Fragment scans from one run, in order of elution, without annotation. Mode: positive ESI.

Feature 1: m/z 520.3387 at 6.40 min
intense (30-100%):
184.073
moderate (5-30%):
104.106; 146.983; 313.272; 339.288; 431.187; 449.194; 459.245; 518.319; 520.343

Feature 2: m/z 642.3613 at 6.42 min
intense (30-100%):
339.289; 558.318
moderate (5-30%):
122.059; 152.071; 188.092; 220.037; 294.073; 340.293; 540.309; 559.322

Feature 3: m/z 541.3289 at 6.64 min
intense (30-100%):
485.264
moderate (5-30%):
104.107; 146.982; 339.289; 486.267
faint (0-5%):
86.096; 184.074; 340.294

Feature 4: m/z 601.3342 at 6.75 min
intense (30-100%):
184.073; 341.306; 342.311
moderate (5-30%):
146.979; 185.078; 285.281; 397.293; 419.277; 543.275; 544.281

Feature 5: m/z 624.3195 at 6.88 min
intense (30-100%):
622.028
moderate (5-30%):
184.073; 265.008; 283.019; 341.305; 342.309; 443.253; 461.262; 540.007; 624.319

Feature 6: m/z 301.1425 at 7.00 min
intense (30-100%):
136.931; 154.941; 192.958
moderate (5-30%):
118.920; 172.952; 190.963; 210.969; 228.979
faint (0-5%):
194.975; 246.991

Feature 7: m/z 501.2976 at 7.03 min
intense (30-100%):
341.305; 461.265
moderate (5-30%):
120.966; 195.004; 342.308; 381.301; 443.255; 462.268

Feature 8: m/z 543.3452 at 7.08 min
intense (30-100%):
104.106; 487.280
moderate (5-30%):
146.982; 341.308; 488.285
faint (0-5%):
86.097; 342.306; 443.253; 506.358

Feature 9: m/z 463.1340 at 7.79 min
intense (30-100%):
223.063; 225.044; 281.052; 299.061
moderate (5-30%):
149.047; 207.033; 226.046; 282.054; 300.063; 355.071

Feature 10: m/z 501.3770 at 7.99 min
intense (30-100%):
501.375
moderate (5-30%):
90.976; 123.043; 158.965; 226.951; 293.172; 339.222; 349.215; 350.218
faint (0-5%):
181.082

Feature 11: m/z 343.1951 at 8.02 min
intense (30-100%):
343.196
moderate (5-30%):
153.024; 161.134; 165.024; 211.068; 281.105

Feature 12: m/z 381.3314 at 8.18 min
intense (30-100%):
381.330
moderate (5-30%):
111.040; 119.085; 127.035; 129.047; 145.044; 193.087; 323.150; 363.318; 365.305

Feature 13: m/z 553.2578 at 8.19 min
intense (30-100%):
553.258
moderate (5-30%):
419.181; 550.630; 551.639
faint (0-5%):
90.975; 135.081; 184.075; 200.958

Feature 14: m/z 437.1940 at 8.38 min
intense (30-100%):
437.192
moderate (5-30%):
123.042; 158.996; 209.079; 251.089; 301.208; 329.174; 331.184; 347.192; 435.199

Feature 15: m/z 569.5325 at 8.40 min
intense (30-100%):
569.531
moderate (5-30%):
113.077; 117.073; 226.952; 313.293; 317.253; 551.520; 552.527
faint (0-5%):
131.089; 318.252

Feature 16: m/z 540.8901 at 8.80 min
intense (30-100%):
200.952; 256.264
moderate (5-30%):
123.041; 226.953; 237.113; 283.266; 284.293; 311.295; 312.301; 539.283

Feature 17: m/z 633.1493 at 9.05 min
intense (30-100%):
226.952; 633.149
moderate (5-30%):
123.042; 137.058; 158.966; 179.070; 184.072; 197.078; 251.124; 357.072

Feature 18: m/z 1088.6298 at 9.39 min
intense (30-100%):
623.503; 624.508
moderate (5-30%):
158.965; 200.951; 220.037; 226.951; 466.126; 625.509; 842.531
faint (0-5%):
336.927

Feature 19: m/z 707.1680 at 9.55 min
intense (30-100%):
707.171
moderate (5-30%):
158.964; 184.071; 185.077; 216.923; 226.952; 284.910; 670.378; 670.874; 704.395

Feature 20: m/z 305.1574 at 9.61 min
intense (30-100%):
305.157
moderate (5-30%):
303.142
faint (0-5%):
91.054; 158.977; 172.035; 287.115; 303.182

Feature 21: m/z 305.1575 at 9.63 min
intense (30-100%):
305.156
moderate (5-30%):
303.141
faint (0-5%):
121.100; 184.884

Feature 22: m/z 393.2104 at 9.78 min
intense (30-100%):
393.210
moderate (5-30%):
90.977; 201.008; 375.161; 391.204
faint (0-5%):
223.095

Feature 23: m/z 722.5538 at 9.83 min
intense (30-100%):
722.553
faint (0-5%):
184.074; 200.951; 226.952; 685.439

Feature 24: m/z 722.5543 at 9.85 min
intense (30-100%):
722.554
faint (0-5%):
90.978; 158.963; 184.073; 200.953; 216.924; 226.954; 236.928; 692.887; 720.466

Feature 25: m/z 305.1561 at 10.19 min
intense (30-100%):
305.158
moderate (5-30%):
90.977; 247.094; 249.110; 303.144

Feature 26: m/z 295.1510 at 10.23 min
intense (30-100%):
90.977; 158.964
moderate (5-30%):
163.073; 179.069; 226.957; 235.090; 235.131; 237.109; 293.136; 295.152

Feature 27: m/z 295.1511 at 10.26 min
intense (30-100%):
90.977; 158.964
moderate (5-30%):
105.071; 179.066; 223.093; 226.954; 237.111
faint (0-5%):
181.086; 235.099; 293.139

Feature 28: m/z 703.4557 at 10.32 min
intense (30-100%):
226.952; 701.390; 703.453
moderate (5-30%):
90.977; 123.042; 158.964; 175.032; 216.926; 362.926; 670.372

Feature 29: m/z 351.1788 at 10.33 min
intense (30-100%):
90.977; 349.184
moderate (5-30%):
80.947; 158.964; 179.068; 179.106; 226.950; 235.095; 293.134; 351.178

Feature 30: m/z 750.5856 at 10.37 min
intense (30-100%):
750.586
moderate (5-30%):
216.921; 226.951
faint (0-5%):
123.042; 158.964; 200.952; 218.922; 709.373; 710.384; 711.383

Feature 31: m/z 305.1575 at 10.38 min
intense (30-100%):
305.158
moderate (5-30%):
90.975; 303.139

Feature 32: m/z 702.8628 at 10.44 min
intense (30-100%):
158.964; 226.952
moderate (5-30%):
90.977; 200.955; 216.923; 294.939; 362.924; 430.913; 671.384
faint (0-5%):
123.042

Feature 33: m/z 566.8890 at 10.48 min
intense (30-100%):
158.964; 226.952
moderate (5-30%):
90.977; 123.040; 193.084; 197.080; 209.077; 237.111; 311.148; 362.933

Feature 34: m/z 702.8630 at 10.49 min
intense (30-100%):
158.963; 226.951
moderate (5-30%):
90.976; 137.057; 197.078; 209.080; 216.921; 362.927; 381.189; 671.384

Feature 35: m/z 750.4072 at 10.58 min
intense (30-100%):
709.380; 710.383; 711.380
moderate (5-30%):
226.951; 712.382
faint (0-5%):
158.965; 216.922

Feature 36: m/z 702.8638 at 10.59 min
intense (30-100%):
226.951
moderate (5-30%):
90.976; 123.041; 158.963; 200.951; 216.922; 227.954; 294.937; 362.925; 430.915

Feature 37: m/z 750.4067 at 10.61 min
intense (30-100%):
709.379; 710.384; 711.381
moderate (5-30%):
226.952; 712.382
faint (0-5%):
216.922; 713.392

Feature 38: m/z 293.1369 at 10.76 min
intense (30-100%):
90.977; 158.964
moderate (5-30%):
179.069; 226.950; 235.096; 235.133; 237.111; 293.136

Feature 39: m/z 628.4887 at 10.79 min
intense (30-100%):
560.500; 561.504
moderate (5-30%):
158.963; 216.921; 226.952; 288.922; 562.509
faint (0-5%):
200.951; 218.919; 626.846

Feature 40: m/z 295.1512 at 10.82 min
intense (30-100%):
90.976; 158.963
moderate (5-30%):
123.040; 123.079; 179.068; 226.951; 237.108; 293.132; 293.168; 295.155

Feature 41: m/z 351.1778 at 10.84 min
intense (30-100%):
90.977; 349.183
moderate (5-30%):
80.948; 158.965; 193.081; 216.924; 235.092; 237.109; 293.138; 351.181

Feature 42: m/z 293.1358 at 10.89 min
intense (30-100%):
90.977
moderate (5-30%):
158.964; 179.070; 226.951; 235.096; 237.114; 293.139
faint (0-5%):
124.045; 156.949

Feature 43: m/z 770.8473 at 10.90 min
intense (30-100%):
226.952
moderate (5-30%):
158.964; 200.951; 216.921; 294.942; 362.926; 430.912
faint (0-5%):
90.976; 123.042; 227.953

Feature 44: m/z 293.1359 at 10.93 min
intense (30-100%):
90.977; 158.964
moderate (5-30%):
123.041; 179.066; 226.951; 235.098; 237.110; 291.162
faint (0-5%):
180.069; 291.196

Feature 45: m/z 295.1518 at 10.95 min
intense (30-100%):
90.977; 158.964
moderate (5-30%):
123.043; 179.066; 195.098; 207.098; 226.954; 235.096; 237.111; 238.108

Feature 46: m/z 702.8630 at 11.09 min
intense (30-100%):
226.951
moderate (5-30%):
90.977; 158.964; 294.940; 362.927; 430.912
faint (0-5%):
227.955

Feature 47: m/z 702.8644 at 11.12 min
intense (30-100%):
226.952
moderate (5-30%):
90.976; 158.964; 294.939; 362.927
faint (0-5%):
216.923; 227.956; 430.908

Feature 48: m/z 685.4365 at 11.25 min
intense (30-100%):
685.436

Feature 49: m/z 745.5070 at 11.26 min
intense (30-100%):
83.061; 200.953
moderate (5-30%):
84.063; 158.963; 226.953; 336.928; 685.436; 686.439
faint (0-5%):
216.925; 709.379

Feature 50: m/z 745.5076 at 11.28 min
intense (30-100%):
83.060; 200.953; 336.928
moderate (5-30%):
158.966; 216.925; 226.949; 472.907; 685.441; 686.441; 709.383

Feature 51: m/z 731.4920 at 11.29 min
intense (30-100%):
226.951; 687.444
moderate (5-30%):
123.041; 158.964; 200.953; 362.926; 686.439; 688.448
faint (0-5%):
209.080; 218.923

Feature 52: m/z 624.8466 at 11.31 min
intense (30-100%):
216.923; 226.951; 622.028
moderate (5-30%):
90.977; 158.964; 200.950; 218.919; 477.992; 540.004; 623.034

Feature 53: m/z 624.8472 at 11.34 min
intense (30-100%):
158.964; 216.922; 226.951; 622.029
moderate (5-30%):
90.977; 200.950; 218.919; 352.897; 540.004; 623.029

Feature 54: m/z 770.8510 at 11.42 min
intense (30-100%):
226.952
moderate (5-30%):
158.964; 294.940; 362.927; 430.911
faint (0-5%):
90.978; 227.954

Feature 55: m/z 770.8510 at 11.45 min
intense (30-100%):
226.951
moderate (5-30%):
158.964; 362.926; 430.916
faint (0-5%):
90.976; 216.923; 294.940

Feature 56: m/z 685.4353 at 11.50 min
intense (30-100%):
615.494; 616.500; 685.437
moderate (5-30%):
90.977; 158.964; 200.954; 216.924; 226.952; 617.504
faint (0-5%):
123.041

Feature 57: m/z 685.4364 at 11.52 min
intense (30-100%):
615.496; 616.500; 685.436
moderate (5-30%):
90.978; 158.963; 216.922; 226.953; 617.503; 683.432
faint (0-5%):
123.044

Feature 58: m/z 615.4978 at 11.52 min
intense (30-100%):
615.496
moderate (5-30%):
90.978; 158.966; 181.085; 216.922; 226.952; 237.109; 253.106; 613.339; 613.545

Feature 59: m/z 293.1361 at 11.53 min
intense (30-100%):
90.977; 158.965
moderate (5-30%):
179.066; 226.956; 235.094; 237.108; 293.137
faint (0-5%):
123.041; 221.115; 291.115

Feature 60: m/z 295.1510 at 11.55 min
intense (30-100%):
90.976; 158.963
moderate (5-30%):
179.067; 179.104; 195.098; 226.949; 235.093; 237.109; 293.133
faint (0-5%):
295.147

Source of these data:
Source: Mus musculus
Acquired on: maXis
Preparation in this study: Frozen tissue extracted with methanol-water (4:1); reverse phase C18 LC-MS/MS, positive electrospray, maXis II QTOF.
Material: liver
Method: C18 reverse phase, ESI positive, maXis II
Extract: methanol-water (4:1)
Sex: female
Treatment: gavage of labeled Tyr-CA
Medium: protein restricted
Latitude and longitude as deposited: 32.88 N, 117.23 W
Dataset: Isotopically Labeled Bile Acid Gavage Experiment
Tags: bile acids, stable isotope labeling
